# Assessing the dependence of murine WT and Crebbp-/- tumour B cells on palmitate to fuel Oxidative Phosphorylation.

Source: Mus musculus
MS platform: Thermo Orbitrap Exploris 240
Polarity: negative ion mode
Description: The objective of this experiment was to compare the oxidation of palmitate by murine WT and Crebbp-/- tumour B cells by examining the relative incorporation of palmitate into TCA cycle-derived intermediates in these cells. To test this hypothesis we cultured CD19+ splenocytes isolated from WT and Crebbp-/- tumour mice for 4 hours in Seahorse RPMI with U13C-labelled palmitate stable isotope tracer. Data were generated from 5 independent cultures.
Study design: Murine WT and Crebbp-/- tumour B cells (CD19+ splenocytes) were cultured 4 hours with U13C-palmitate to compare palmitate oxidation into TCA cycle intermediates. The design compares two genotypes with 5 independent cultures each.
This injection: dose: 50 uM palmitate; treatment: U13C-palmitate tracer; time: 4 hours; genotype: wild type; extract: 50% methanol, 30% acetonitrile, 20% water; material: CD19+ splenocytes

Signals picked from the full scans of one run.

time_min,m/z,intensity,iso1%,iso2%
17.34,117.929,6.4e4,-,-
17.35,96.970,4.4e5,-,-
17.37,73.030,4.1e5,-,-
17.44,91.022,4.9e5,-,-
17.44,74.025,1.2e5,-,-
17.47,162.960,1.2e5,-,-
17.52,165.058,6.7e4,-,-
17.53,73.030,4.0e5,-,-
17.55,90.971,5.6e5,-,-
17.55,195.906,2.0e5,-,-
17.55,117.929,1.8e5,-,-
17.57,74.025,1.2e5,-,-
17.58,94.993,4.2e5,-,-
17.61,165.058,6.3e4,-,-
17.63,80.965,7.1e5,-,-
17.63,117.929,1.6e5,-,-
17.63,118.918,4.0e4,-,-
17.68,195.906,1.9e5,-,-
17.68,272.883,9.9e4,-,-
17.68,192.911,8.9e4,-,-
17.70,165.058,6.3e4,-,-
17.73,250.948,1.9e5,-,-
17.76,195.906,2.8e5,-,-
17.76,117.929,1.6e5,-,-
17.78,162.960,1.1e5,-,-
17.80,154.960,5.4e4,-,-
17.81,90.971,5.2e5,-,-
17.81,91.022,5.0e5,-,-
17.81,169.098,4.6e5,-,-
17.86,194.906,7.3e5,-,-
17.86,195.906,1.1e5,-,-
17.90,165.058,6.7e4,-,-
17.91,80.965,7.1e5,-,-
17.91,94.993,4.2e5,-,-
17.91,73.030,3.9e5,-,-
17.98,90.971,5.3e5,-,-
17.98,91.022,4.7e5,-,-
17.98,94.993,4.1e5,-,-
18.01,74.025,1.3e5,-,-
18.01,162.960,1.0e5,-,-
